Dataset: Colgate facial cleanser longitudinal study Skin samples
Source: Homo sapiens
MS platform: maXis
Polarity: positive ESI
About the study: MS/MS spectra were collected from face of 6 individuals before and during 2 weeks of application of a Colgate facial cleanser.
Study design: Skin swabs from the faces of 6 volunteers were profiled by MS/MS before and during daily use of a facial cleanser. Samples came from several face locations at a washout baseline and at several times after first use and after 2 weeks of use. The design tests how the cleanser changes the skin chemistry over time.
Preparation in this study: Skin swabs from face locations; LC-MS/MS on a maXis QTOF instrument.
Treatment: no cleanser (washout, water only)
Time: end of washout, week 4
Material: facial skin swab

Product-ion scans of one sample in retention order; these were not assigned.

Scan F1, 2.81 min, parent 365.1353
113.0742 10
153.1603 14
163.1106 9
167.0660 25
168.0699 11
173.1288 9
186.1056 13
189.1199 12
190.0099 8
199.1438 10
209.0766 17
210.0696 11
233.0834 12
251.1195 16
258.1262 16
265.1414 10
283.1626 7
293.1369 11
309.1570 12
311.1631 9
312.0690 6
313.1309 11
313.9958 9
317.2014 8
319.1568 8
321.1621 6
322.1905 6
330.1857 16
331.1248 8
344.2200 5
345.1178 12
347.0353 14
347.1489 6
349.1291 7
363.1927 18
365.1354 100

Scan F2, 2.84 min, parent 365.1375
109.0971 6
120.0839 12
137.0601 10
147.1147 9
162.0639 5
163.1061 11
167.0682 31
167.1044 7
171.0632 5
173.1291 4
175.1487 9
202.1210 3
203.1049 6
204.0189 8
219.1245 6
235.1062 14
236.1312 8
243.0544 5
243.0865 7
248.0967 5
249.1220 7
251.1294 13
259.0092 8
282.1908 9
304.0772 8
312.0573 5
333.1241 8
341.3079 4
345.2244 6
348.2015 3
349.2044 11
361.9552 3
363.1802 8
363.2500 14
363.4019 4
365.1375 100

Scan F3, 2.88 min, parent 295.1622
95.0601 5
97.0994 3
120.0778 4
127.0382 4
139.0503 26
145.0663 2
151.0418 5
163.0343 3
168.9850 5
177.1586 3
179.0762 3
185.1084 5
185.1363 2
191.0736 3
193.0944 7
203.1511 6
211.0644 4
219.0871 3
220.1392 5
223.1738 4
229.0569 3
245.2287 5
249.1337 5
250.1544 6
253.0924 3
257.1014 3
258.1703 4
275.1702 4
276.1279 2
276.9934 3
278.1145 4
279.1220 4
293.1366 9
293.1753 3
295.1605 100

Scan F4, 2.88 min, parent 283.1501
89.0588 12
109.0623 9
139.0738 17
181.0598 6
181.1647 14
203.1030 11
205.1584 13
208.0878 6
217.0700 3
220.0208 12
223.1391 13
223.1994 12
243.2213 20
244.2347 5
246.1585 8
247.2453 11
255.0955 9
260.0793 10
265.1500 19
265.2496 20
281.1337 15
283.1499 100

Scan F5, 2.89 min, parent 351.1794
118.0888 18
120.0775 100
132.1032 32
137.0699 22
146.0556 17
159.0855 19
166.0830 32
175.1519 26
177.0532 27
188.0705 45
189.0751 32
192.1236 12
205.1025 24
219.1098 17
229.1634 20
243.1167 29
246.1741 24
254.1491 21
285.1058 15
305.1259 38
306.1475 20
307.1383 31
317.1576 17
323.7184 8
327.1635 23
328.2198 22
333.1742 13
347.2380 18
349.1430 16
349.1982 90

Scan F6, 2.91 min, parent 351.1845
120.0784 30
163.0417 33
167.0803 24
175.1167 34
177.0540 11
179.0690 25
181.0402 20
184.0714 42
185.1285 31
188.0643 29
189.0738 21
205.0982 52
219.1109 31
225.1104 33
230.1532 32
245.1948 9
255.1838 20
277.1763 23
284.0060 25
286.8819 7
287.1487 19
317.1485 6
328.1622 26
331.1663 18
332.1401 21
332.1893 20
335.1681 47
344.1774 5
349.2028 26
351.1845 100

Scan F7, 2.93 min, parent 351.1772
87.0422 63
90.0513 26
125.0918 95
179.0654 79
185.0991 75
185.1660 51
191.0841 86
191.1065 67
206.0910 50
211.1008 74
221.1417 16
222.0828 59
229.1555 46
238.1920 84
252.0901 86
257.1859 23
257.2444 25
283.1487 74
291.1515 40
310.1502 36
327.1641 42
332.1872 41
338.1366 57
344.2031 75
349.1524 81
349.1843 100
349.2545 50

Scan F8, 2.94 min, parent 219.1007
159.0742 19
174.0682 17
189.0885 10
190.0929 11
201.0871 19
202.1510 18
219.1043 100

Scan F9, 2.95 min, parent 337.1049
105.0331 6
143.1030 6
183.1123 4
191.1590 5
201.0296 3
221.1194 4
233.1323 6
233.8539 4
239.1192 4
241.9696 2
255.0220 3
276.0134 3
295.2282 5
302.1768 2
310.1757 5
319.1808 1
323.0596 2
332.2103 3
333.1727 4
334.2694 2
335.1823 3
335.2197 3
335.2531 2
337.1040 100

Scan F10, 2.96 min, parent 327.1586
127.0802 10
133.0661 13
137.0598 65
147.0728 15
149.0577 10
163.0765 18
169.0891 13
181.0438 10
183.0584 11
183.0992 14
188.0792 10
197.1094 9
203.1087 12
208.1175 12
214.1137 11
215.1318 7
222.9996 11
231.1335 10
247.0507 14
255.0257 9
263.1539 7
265.1376 8
267.1434 8
267.1650 5
285.2799 10
286.2755 12
287.2833 10
295.1307 45
296.1328 18
299.1908 10
301.3066 7
307.2338 13
309.2106 10
310.0715 9
325.2003 23
327.1554 100

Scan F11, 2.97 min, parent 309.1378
93.0730 18
99.0759 24
120.0788 13
123.0510 11
125.0851 19
137.0577 13
139.0400 38
139.0530 36
140.0415 23
145.0408 11
157.0749 25
171.1033 15
174.9529 11
191.1446 13
205.0824 15
225.0807 12
227.1123 14
227.1688 15
241.9702 13
255.1779 15
265.1247 13
265.1621 24
267.1441 17
272.0865 12
273.1132 16
273.1413 13
273.1853 21
278.2231 11
279.2211 15
289.1645 13
291.1200 100
291.1508 70
291.1946 20
292.1339 21
307.0928 13
307.1371 37

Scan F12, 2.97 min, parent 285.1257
85.1035 67
98.0701 22
101.0571 40
109.1023 65
139.0564 45
139.0919 40
139.1075 50
140.1138 57
172.0769 26
181.0184 26
187.1076 53
198.0588 39
200.1242 25
205.1709 29
207.1306 70
224.1041 23
229.0732 15
239.1065 40
239.1220 57
243.2357 87
244.2390 29
245.8763 9
247.1089 32
252.9944 34
253.7584 22
258.1197 43
267.1725 31
268.1753 39
269.1068 27
283.1151 100
283.1491 75
283.2686 39

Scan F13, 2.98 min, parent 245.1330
97.0994 44
107.0839 16
125.1080 25
135.0991 32
171.0842 35
171.1004 38
172.1014 12
185.1143 23
187.1157 29
189.0979 55
189.1239 100
190.1302 17
201.1097 17
219.0028 5
221.9814 17
226.2552 13
227.1000 93
227.1180 70
227.1465 18
228.1441 38

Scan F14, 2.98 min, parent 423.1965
86.1014 6
97.0348 7
103.0559 5
140.0718 6
151.0733 6
159.0509 6
161.0501 12
163.0838 6
167.0732 100
168.0661 8
169.0835 7
172.0424 5
172.1054 5
173.0672 7
176.0723 5
181.0822 11
187.0901 8
189.1020 6
193.0876 27
201.0953 6
231.1155 5
234.9212 5
237.1045 7
245.1306 7
251.1258 6
285.1241 6
295.1076 8
314.0768 6
355.1197 8
355.1647 12
356.1342 5
370.1583 5
387.1696 11
387.1992 16
405.1821 21
421.2043 8

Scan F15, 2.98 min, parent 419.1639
117.0633 8
167.0655 40
173.0543 47
185.0596 7
185.1545 7
190.0620 13
205.0803 100
206.0891 36
207.0920 8
207.1304 8
217.0812 48
219.0903 12
221.0347 8
223.0982 8
235.0884 33
265.1025 81
266.1139 12
267.1716 7
279.0497 9
305.0742 8
308.0871 8
315.0896 9
316.0655 9
318.0895 9
319.1006 14
330.0962 9
331.1132 11
343.1158 11
351.1485 7
371.1442 7
383.1341 10
384.1462 12
385.1745 8
401.1573 56
402.1382 9
402.1729 10

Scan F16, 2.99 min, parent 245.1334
88.9691 6
97.0982 5
112.0837 4
125.0915 8
135.0832 4
137.0831 3
153.0712 3
166.0858 4
171.1005 8
172.0948 3
181.2005 2
185.0972 3
189.1094 15
193.1235 4
195.0928 2
213.9436 2
227.1266 23
229.1163 6
245.1357 100

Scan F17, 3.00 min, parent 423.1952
161.0648 3
163.0655 11
163.0806 12
164.0760 2
167.0721 100
168.0624 8
169.0720 3
181.0812 7
193.0841 18
201.0789 4
217.0872 2
219.1063 4
233.0971 2
233.1218 8
237.0818 2
237.1146 8
241.0942 2
251.1226 5
323.1164 3
325.1033 2
355.1550 14
356.1353 4
356.1666 4
387.1566 17
387.1864 19
388.1811 4
405.1868 14
406.2029 5
423.1932 3

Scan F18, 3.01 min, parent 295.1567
85.9515 8
121.0341 14
139.0549 12
157.0766 16
160.0803 17
165.0833 7
181.0626 6
196.0876 19
203.1364 15
204.0726 4
208.9745 14
211.0653 15
213.7553 6
217.9686 5
223.0555 14
224.2019 14
235.0822 11
235.1385 15
235.1967 14
237.1448 17
267.1324 16
293.1217 10
293.1906 3
295.1532 100

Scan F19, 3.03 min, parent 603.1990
163.0807 6
181.0446 15
181.0680 8
182.1018 7
183.0533 7
185.0415 10
191.0591 11
197.0907 9
206.0947 7
212.1047 10
216.1125 9
239.0631 12
247.0860 7
259.1411 7
270.1478 9
308.1493 7
312.1769 8
319.1183 6
323.0844 11
325.0322 6
335.1651 7
337.1310 12
339.1737 8
340.1740 9
341.1111 6
342.1586 9
343.1263 10
346.0750 7
364.2110 10
420.1399 6
440.1686 8
440.1968 8
441.1390 9
557.3751 8
569.3484 7
603.1946 100

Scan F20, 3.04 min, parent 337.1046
76.0231 6
121.0386 4
129.0996 2
139.1069 4
152.0694 3
165.1273 3
170.1333 3
171.1140 4
173.1321 4
175.1137 7
177.0075 2
182.0515 2
189.0629 2
202.0633 3
205.0725 5
226.1778 2
233.9807 3
234.9881 3
235.1046 4
241.0618 4
242.9981 2
247.0921 3
249.1107 4
259.0901 2
272.1139 2
276.1665 2
277.9929 3
293.1119 6
299.1275 2
301.1625 3
313.1550 5
333.0677 3
335.1438 4
335.1742 3
337.1070 100

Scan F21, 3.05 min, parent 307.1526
104.0515 4
117.0144 3
122.0111 3
127.0353 4
145.0609 3
153.0050 3
171.0137 3
193.1405 2
194.0939 4
205.0821 2
211.0743 11
213.0234 3
213.9869 4
215.1101 4
239.0971 3
242.0806 5
261.1969 3
264.2499 1
273.1494 3
281.1157 1
289.1371 9
291.0891 5
291.1999 2
292.1150 1
305.1418 2
307.1503 100

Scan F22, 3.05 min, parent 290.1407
153.0020 52
157.1217 43
167.0597 14
174.0774 64
178.0835 38
197.0600 71
197.1863 79
202.0831 57
211.0570 58
215.0171 38
218.1030 54
223.1233 35
235.1070 42
235.1389 45
242.1707 36
244.1346 37
246.1021 11
247.0712 51
253.0641 36
263.1089 41
288.1945 100

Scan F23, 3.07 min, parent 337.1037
81.0295 5
85.0231 3
153.0884 4
167.0710 7
169.0846 3
171.0661 5
187.1434 5
193.0618 3
200.1503 4
237.1155 6
241.0666 3
254.1736 3
255.1534 3
272.7538 1
277.0940 1
291.1322 4
293.1348 4
295.1571 3
301.1327 5
301.1632 7
313.0465 4
318.1413 3
318.1703 6
319.2151 5
320.1827 2
321.1864 4
331.2112 3
337.1048 100

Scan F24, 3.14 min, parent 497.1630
81.0311 6
95.0528 12
107.0498 13
123.0427 7
149.0586 9
151.0351 8
167.0238 12
181.0469 18
183.0638 8
201.0811 7
211.0618 12
213.0776 11
217.1075 8
223.0921 7
234.9940 10
258.1488 9
259.0664 7
271.0787 6
285.1058 7
300.1100 6
302.1995 8
303.0794 8
304.0881 8
313.0965 11
338.1266 7
343.1036 12
347.1927 6
402.2789 13
461.2296 8
477.2756 6
478.2443 7
481.2350 7
494.2825 11
495.2436 8
495.2730 6
497.1595 100

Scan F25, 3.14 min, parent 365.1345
110.0655 11
125.0581 10
130.0846 17
155.0365 16
167.0690 13
169.0890 12
177.0876 8
199.0985 12
203.0929 14
211.0752 14
229.1537 19
233.1725 16
235.0912 10
236.1226 27
241.1580 14
254.1354 19
265.1017 12
265.1403 13
275.0374 13
277.1572 7
297.1747 14
301.1469 31
307.1537 14
308.1516 13
309.1772 20
313.1039 30
328.1736 17
337.1860 4
341.1774 10
347.1872 10
349.1764 9
349.1967 13
358.0921 14
363.1967 34
363.2635 11
365.1327 100

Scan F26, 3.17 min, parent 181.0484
111.0468 23
123.0406 32
123.0820 31
141.9522 32
158.9676 24
163.0779 14
163.1299 21
164.1078 35
181.0472 100

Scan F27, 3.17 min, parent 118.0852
75.0204 17
118.0854 100

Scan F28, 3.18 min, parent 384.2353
89.0525 7
107.0830 7
109.0947 11
133.0892 12
139.0721 7
155.0789 10
163.1140 11
167.1438 9
177.1089 8
181.0894 9
207.1245 9
219.1538 7
221.0973 8
223.0913 7
237.1713 15
240.1874 6
256.2412 9
265.1327 6
273.0354 11
275.1693 6
283.1783 5
298.1874 6
308.1970 8
311.1894 8
331.2141 9
345.1361 5
346.2402 7
358.0861 7
360.2473 13
361.0653 11
365.2348 9
367.2387 10
368.2089 6
369.1293 9
382.2215 62
384.2402 100

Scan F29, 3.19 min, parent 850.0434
157.9800 7
243.9380 7
247.0573 9
248.9235 7
251.1065 8
271.0946 7
284.1828 7
303.0877 10
303.1852 6
324.9156 7
337.9481 6
362.9084 5
411.0914 6
422.0854 7
451.2646 7
453.2772 8
484.1724 5
499.2849 6
523.9667 7
533.1857 6
543.9586 9
544.9325 8
563.9544 11
583.8715 6
623.2070 5
628.1110 7
635.9737 5
655.0990 6
663.2599 9
675.9739 19
695.9796 9
807.9996 100
808.9902 31
813.2998 6
847.3406 7
850.0480 38

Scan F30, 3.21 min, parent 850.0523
121.1044 11
151.0758 6
175.9885 6
227.9261 5
231.9412 6
236.9669 5
245.9405 5
246.9985 5
248.9247 5
271.9381 4
290.9880 5
292.0708 4
292.9271 4
299.9236 7
323.1786 5
325.2070 5
330.9479 4
357.0791 6
359.9427 5
427.2691 6
429.1961 5
454.2260 4
462.2205 5
477.2374 5
483.9989 6
543.9564 12
549.1573 10
550.1420 6
583.9823 5
675.9783 13
789.9987 5
807.9995 100
809.0071 13
845.1523 6
847.3523 6
850.0489 29
